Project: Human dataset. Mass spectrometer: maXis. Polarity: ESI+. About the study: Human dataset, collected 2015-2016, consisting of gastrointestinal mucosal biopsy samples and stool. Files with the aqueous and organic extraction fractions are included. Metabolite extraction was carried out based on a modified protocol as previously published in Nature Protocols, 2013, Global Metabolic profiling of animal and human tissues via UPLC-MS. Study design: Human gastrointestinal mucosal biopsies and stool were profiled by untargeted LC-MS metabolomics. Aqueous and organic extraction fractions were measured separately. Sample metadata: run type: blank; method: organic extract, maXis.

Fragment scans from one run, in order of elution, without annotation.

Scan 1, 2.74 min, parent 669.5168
m_z = 194.990 | height = 124;
m_z = 311.291 | height = 493;
m_z = 312.294 | height = 154;
m_z = 339.226 | height = 833;
m_z = 340.229 | height = 213;
m_z = 415.223 | height = 152;
m_z = 507.413 | height = 547;
m_z = 508.414 | height = 225;
m_z = 622.022 | height = 239;
m_z = 653.491 | height = 160;
m_z = 666.437 | height = 130;
m_z = 666.630 | height = 134;
m_z = 667.639 | height = 124;
m_z = 669.518 | height = 999

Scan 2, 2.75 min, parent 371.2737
m_z = 97.100 | height = 92;
m_z = 123.120 | height = 88;
m_z = 176.982 | height = 98;
m_z = 187.000 | height = 96;
m_z = 194.012 | height = 95;
m_z = 205.054 | height = 110;
m_z = 218.977 | height = 92;
m_z = 263.845 | height = 95;
m_z = 268.257 | height = 106;
m_z = 271.235 | height = 95;
m_z = 284.300 | height = 98;
m_z = 314.182 | height = 88;
m_z = 324.327 | height = 111;
m_z = 371.271 | height = 999

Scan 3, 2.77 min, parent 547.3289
m_z = 222.078 | height = 43;
m_z = 237.212 | height = 48;
m_z = 298.319 | height = 276;
m_z = 299.323 | height = 59;
m_z = 320.180 | height = 45;
m_z = 381.119 | height = 85;
m_z = 381.275 | height = 45;
m_z = 391.166 | height = 68;
m_z = 391.724 | height = 43;
m_z = 491.012 | height = 48;
m_z = 493.963 | height = 55;
m_z = 505.418 | height = 45;
m_z = 545.405 | height = 45;
m_z = 547.329 | height = 999

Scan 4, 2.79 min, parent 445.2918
m_z = 101.056 | height = 64;
m_z = 143.003 | height = 73;
m_z = 149.012 | height = 68;
m_z = 151.070 | height = 71;
m_z = 165.005 | height = 76;
m_z = 208.178 | height = 69;
m_z = 273.132 | height = 235;
m_z = 277.095 | height = 180;
m_z = 299.135 | height = 69;
m_z = 366.664 | height = 71;
m_z = 377.191 | height = 64;
m_z = 443.191 | height = 79;
m_z = 443.274 | height = 107;
m_z = 445.291 | height = 999

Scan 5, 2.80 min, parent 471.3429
m_z = 104.965 | height = 73;
m_z = 122.067 | height = 66;
m_z = 179.174 | height = 69;
m_z = 187.120 | height = 65;
m_z = 202.207 | height = 68;
m_z = 277.122 | height = 64;
m_z = 314.160 | height = 68;
m_z = 321.110 | height = 66;
m_z = 326.177 | height = 67;
m_z = 392.720 | height = 64;
m_z = 427.202 | height = 64;
m_z = 435.809 | height = 66;
m_z = 469.292 | height = 75;
m_z = 471.342 | height = 999

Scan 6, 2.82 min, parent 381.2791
m_z = 93.071 | height = 439;
m_z = 107.044 | height = 402;
m_z = 110.126 | height = 396;
m_z = 114.087 | height = 457;
m_z = 135.123 | height = 390;
m_z = 137.143 | height = 408;
m_z = 168.996 | height = 396;
m_z = 173.020 | height = 408;
m_z = 214.241 | height = 999;
m_z = 255.052 | height = 615;
m_z = 271.152 | height = 384;
m_z = 336.284 | height = 432;
m_z = 360.236 | height = 420;
m_z = 381.280 | height = 840

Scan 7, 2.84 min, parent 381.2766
m_z = 109.100 | height = 503;
m_z = 123.112 | height = 541;
m_z = 124.982 | height = 526;
m_z = 139.102 | height = 511;
m_z = 167.139 | height = 616;
m_z = 177.152 | height = 661;
m_z = 184.156 | height = 864;
m_z = 200.983 | height = 623;
m_z = 207.039 | height = 503;
m_z = 271.238 | height = 548;
m_z = 303.287 | height = 676;
m_z = 338.320 | height = 789;
m_z = 346.703 | height = 563;
m_z = 381.274 | height = 999

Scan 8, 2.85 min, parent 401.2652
m_z = 101.954 | height = 85;
m_z = 123.034 | height = 96;
m_z = 133.057 | height = 134;
m_z = 150.049 | height = 96;
m_z = 168.164 | height = 88;
m_z = 177.969 | height = 83;
m_z = 233.074 | height = 147;
m_z = 247.922 | height = 92;
m_z = 365.858 | height = 83;
m_z = 381.931 | height = 87;
m_z = 386.181 | height = 88;
m_z = 399.249 | height = 137;
m_z = 399.288 | height = 96;
m_z = 401.264 | height = 999

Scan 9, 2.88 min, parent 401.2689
m_z = 115.960 | height = 104;
m_z = 117.956 | height = 66;
m_z = 146.950 | height = 67;
m_z = 149.093 | height = 75;
m_z = 159.963 | height = 101;
m_z = 283.268 | height = 70;
m_z = 289.106 | height = 84;
m_z = 290.910 | height = 69;
m_z = 301.732 | height = 67;
m_z = 311.283 | height = 107;
m_z = 315.144 | height = 91;
m_z = 346.283 | height = 95;
m_z = 399.276 | height = 95;
m_z = 401.267 | height = 999

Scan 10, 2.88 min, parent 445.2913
m_z = 105.065 | height = 59;
m_z = 125.126 | height = 61;
m_z = 163.101 | height = 59;
m_z = 184.881 | height = 66;
m_z = 226.848 | height = 65;
m_z = 258.997 | height = 66;
m_z = 276.078 | height = 72;
m_z = 277.094 | height = 116;
m_z = 292.083 | height = 77;
m_z = 293.094 | height = 66;
m_z = 321.072 | height = 68;
m_z = 442.299 | height = 131;
m_z = 443.270 | height = 99;
m_z = 445.292 | height = 999

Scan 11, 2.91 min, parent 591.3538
m_z = 158.955 | height = 51;
m_z = 163.066 | height = 45;
m_z = 165.084 | height = 58;
m_z = 283.238 | height = 63;
m_z = 292.273 | height = 50;
m_z = 327.199 | height = 47;
m_z = 357.170 | height = 52;
m_z = 424.144 | height = 50;
m_z = 425.144 | height = 197;
m_z = 588.401 | height = 64;
m_z = 589.345 | height = 98;
m_z = 589.396 | height = 54;
m_z = 589.438 | height = 98;
m_z = 591.355 | height = 999

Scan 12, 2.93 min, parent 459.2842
m_z = 116.064 | height = 34;
m_z = 133.072 | height = 32;
m_z = 152.983 | height = 33;
m_z = 195.946 | height = 31;
m_z = 272.131 | height = 33;
m_z = 292.062 | height = 51;
m_z = 293.076 | height = 105;
m_z = 294.072 | height = 35;
m_z = 296.827 | height = 32;
m_z = 371.311 | height = 31;
m_z = 412.338 | height = 32;
m_z = 417.030 | height = 31;
m_z = 457.261 | height = 82;
m_z = 459.284 | height = 999

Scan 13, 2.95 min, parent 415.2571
m_z = 137.020 | height = 32;
m_z = 162.887 | height = 36;
m_z = 166.084 | height = 34;
m_z = 190.083 | height = 43;
m_z = 199.066 | height = 34;
m_z = 215.942 | height = 41;
m_z = 216.956 | height = 31;
m_z = 231.053 | height = 42;
m_z = 249.050 | height = 144;
m_z = 278.184 | height = 31;
m_z = 282.075 | height = 38;
m_z = 365.211 | height = 37;
m_z = 385.289 | height = 32;
m_z = 415.257 | height = 999

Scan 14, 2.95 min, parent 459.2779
m_z = 121.095 | height = 35;
m_z = 133.064 | height = 34;
m_z = 133.957 | height = 32;
m_z = 158.943 | height = 30;
m_z = 204.939 | height = 31;
m_z = 283.099 | height = 33;
m_z = 284.046 | height = 34;
m_z = 293.069 | height = 108;
m_z = 294.078 | height = 52;
m_z = 299.160 | height = 38;
m_z = 323.127 | height = 30;
m_z = 417.313 | height = 32;
m_z = 456.361 | height = 32;
m_z = 459.279 | height = 999

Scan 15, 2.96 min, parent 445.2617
m_z = 138.044 | height = 108;
m_z = 162.961 | height = 93;
m_z = 187.124 | height = 97;
m_z = 259.186 | height = 108;
m_z = 277.075 | height = 202;
m_z = 281.067 | height = 93;
m_z = 284.795 | height = 109;
m_z = 292.850 | height = 99;
m_z = 397.273 | height = 94;
m_z = 399.070 | height = 93;
m_z = 442.362 | height = 93;
m_z = 443.248 | height = 103;
m_z = 443.286 | height = 115;
m_z = 445.263 | height = 999

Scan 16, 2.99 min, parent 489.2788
m_z = 149.005 | height = 72;
m_z = 227.863 | height = 66;
m_z = 294.126 | height = 67;
m_z = 320.230 | height = 74;
m_z = 321.098 | height = 63;
m_z = 337.085 | height = 78;
m_z = 363.888 | height = 66;
m_z = 402.183 | height = 74;
m_z = 429.226 | height = 86;
m_z = 456.296 | height = 65;
m_z = 487.254 | height = 81;
m_z = 487.293 | height = 158;
m_z = 487.389 | height = 98;
m_z = 489.279 | height = 999

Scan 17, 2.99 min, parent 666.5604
m_z = 283.233 | height = 79;
m_z = 309.244 | height = 115;
m_z = 311.258 | height = 999;
m_z = 312.261 | height = 268;
m_z = 313.263 | height = 86;
m_z = 339.188 | height = 371;
m_z = 340.190 | height = 105;
m_z = 373.239 | height = 88;
m_z = 415.176 | height = 84;
m_z = 507.357 | height = 436;
m_z = 508.358 | height = 97;
m_z = 583.339 | height = 110;
m_z = 621.957 | height = 198;
m_z = 666.563 | height = 273

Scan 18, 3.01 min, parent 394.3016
m_z = 119.057 | height = 45;
m_z = 134.079 | height = 155;
m_z = 142.985 | height = 49;
m_z = 167.014 | height = 73;
m_z = 172.988 | height = 83;
m_z = 185.049 | height = 43;
m_z = 230.115 | height = 46;
m_z = 250.194 | height = 44;
m_z = 281.180 | height = 49;
m_z = 315.174 | height = 47;
m_z = 322.211 | height = 157;
m_z = 323.221 | height = 45;
m_z = 324.227 | height = 48;
m_z = 394.300 | height = 999

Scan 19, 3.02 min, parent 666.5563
m_z = 178.979 | height = 133;
m_z = 309.242 | height = 103;
m_z = 311.257 | height = 999;
m_z = 312.260 | height = 217;
m_z = 313.263 | height = 100;
m_z = 339.189 | height = 523;
m_z = 340.182 | height = 118;
m_z = 399.141 | height = 93;
m_z = 507.355 | height = 446;
m_z = 508.358 | height = 163;
m_z = 621.952 | height = 390;
m_z = 622.952 | height = 103;
m_z = 651.435 | height = 89;
m_z = 666.557 | height = 259

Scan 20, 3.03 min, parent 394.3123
m_z = 106.056 | height = 40;
m_z = 134.085 | height = 151;
m_z = 156.960 | height = 30;
m_z = 170.984 | height = 40;
m_z = 172.998 | height = 31;
m_z = 174.980 | height = 20;
m_z = 184.994 | height = 23;
m_z = 186.881 | height = 21;
m_z = 255.057 | height = 26;
m_z = 310.139 | height = 24;
m_z = 322.222 | height = 43;
m_z = 323.230 | height = 40;
m_z = 367.757 | height = 21;
m_z = 394.311 | height = 999

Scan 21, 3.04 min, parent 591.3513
m_z = 145.161 | height = 69;
m_z = 185.135 | height = 66;
m_z = 255.216 | height = 69;
m_z = 270.245 | height = 77;
m_z = 280.829 | height = 71;
m_z = 284.243 | height = 85;
m_z = 337.124 | height = 84;
m_z = 390.791 | height = 81;
m_z = 406.250 | height = 76;
m_z = 425.140 | height = 172;
m_z = 538.407 | height = 66;
m_z = 559.174 | height = 82;
m_z = 588.491 | height = 98;
m_z = 591.356 | height = 999

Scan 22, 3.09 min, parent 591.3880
m_z = 95.083 | height = 70;
m_z = 121.975 | height = 86;
m_z = 147.118 | height = 74;
m_z = 151.143 | height = 76;
m_z = 213.036 | height = 73;
m_z = 253.187 | height = 71;
m_z = 265.255 | height = 70;
m_z = 341.185 | height = 76;
m_z = 406.931 | height = 79;
m_z = 425.174 | height = 222;
m_z = 447.756 | height = 75;
m_z = 458.300 | height = 85;
m_z = 537.042 | height = 85;
m_z = 591.391 | height = 999

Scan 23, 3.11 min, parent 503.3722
m_z = 177.114 | height = 50;
m_z = 183.081 | height = 59;
m_z = 263.053 | height = 48;
m_z = 293.124 | height = 51;
m_z = 313.175 | height = 52;
m_z = 321.141 | height = 67;
m_z = 326.132 | height = 49;
m_z = 337.140 | height = 121;
m_z = 338.143 | height = 52;
m_z = 348.190 | height = 49;
m_z = 361.256 | height = 52;
m_z = 405.215 | height = 70;
m_z = 501.352 | height = 126;
m_z = 503.371 | height = 999

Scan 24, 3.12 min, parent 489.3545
m_z = 133.090 | height = 109;
m_z = 144.978 | height = 88;
m_z = 181.961 | height = 83;
m_z = 184.899 | height = 170;
m_z = 216.929 | height = 80;
m_z = 260.117 | height = 78;
m_z = 262.141 | height = 87;
m_z = 290.090 | height = 88;
m_z = 321.146 | height = 185;
m_z = 354.959 | height = 86;
m_z = 394.479 | height = 89;
m_z = 486.492 | height = 86;
m_z = 487.339 | height = 131;
m_z = 489.357 | height = 999

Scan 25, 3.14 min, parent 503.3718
m_z = 114.960 | height = 55;
m_z = 135.092 | height = 59;
m_z = 158.969 | height = 83;
m_z = 193.135 | height = 58;
m_z = 256.914 | height = 55;
m_z = 263.891 | height = 54;
m_z = 290.804 | height = 54;
m_z = 324.809 | height = 57;
m_z = 337.140 | height = 208;
m_z = 439.770 | height = 54;
m_z = 501.354 | height = 56;
m_z = 501.401 | height = 93;
m_z = 501.495 | height = 58;
m_z = 503.369 | height = 999

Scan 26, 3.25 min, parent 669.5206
m_z = 311.294 | height = 503;
m_z = 312.296 | height = 292;
m_z = 339.229 | height = 452;
m_z = 415.219 | height = 120;
m_z = 507.415 | height = 317;
m_z = 508.417 | height = 242;
m_z = 509.415 | height = 113;
m_z = 540.007 | height = 122;
m_z = 622.029 | height = 999;
m_z = 623.033 | height = 284;
m_z = 652.513 | height = 148;
m_z = 653.493 | height = 108;
m_z = 666.641 | height = 131;
m_z = 669.518 | height = 825

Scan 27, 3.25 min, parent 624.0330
m_z = 393.973 | height = 28;
m_z = 413.974 | height = 22;
m_z = 415.971 | height = 26;
m_z = 455.985 | height = 25;
m_z = 475.992 | height = 28;
m_z = 477.989 | height = 52;
m_z = 540.004 | height = 150;
m_z = 541.012 | height = 21;
m_z = 558.014 | height = 47;
m_z = 622.029 | height = 999;
m_z = 624.033 | height = 43

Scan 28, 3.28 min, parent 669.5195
m_z = 164.992 | height = 105;
m_z = 311.295 | height = 528;
m_z = 312.297 | height = 178;
m_z = 339.226 | height = 365;
m_z = 340.228 | height = 134;
m_z = 507.418 | height = 288;
m_z = 508.421 | height = 165;
m_z = 509.424 | height = 101;
m_z = 539.999 | height = 156;
m_z = 622.026 | height = 999;
m_z = 623.025 | height = 290;
m_z = 653.489 | height = 113;
m_z = 666.642 | height = 144;
m_z = 669.521 | height = 528

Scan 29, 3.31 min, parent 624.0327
m_z = 331.951 | height = 23;
m_z = 393.968 | height = 32;
m_z = 415.972 | height = 22;
m_z = 455.987 | height = 29;
m_z = 475.994 | height = 34;
m_z = 477.988 | height = 46;
m_z = 540.005 | height = 126;
m_z = 541.006 | height = 23;
m_z = 558.014 | height = 51;
m_z = 622.029 | height = 999;
m_z = 624.033 | height = 25

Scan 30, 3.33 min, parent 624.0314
m_z = 331.954 | height = 24;
m_z = 393.968 | height = 30;
m_z = 413.976 | height = 23;
m_z = 415.973 | height = 23;
m_z = 455.985 | height = 29;
m_z = 475.990 | height = 32;
m_z = 477.987 | height = 43;
m_z = 540.004 | height = 108;
m_z = 558.016 | height = 44;
m_z = 622.029 | height = 999;
m_z = 624.033 | height = 25
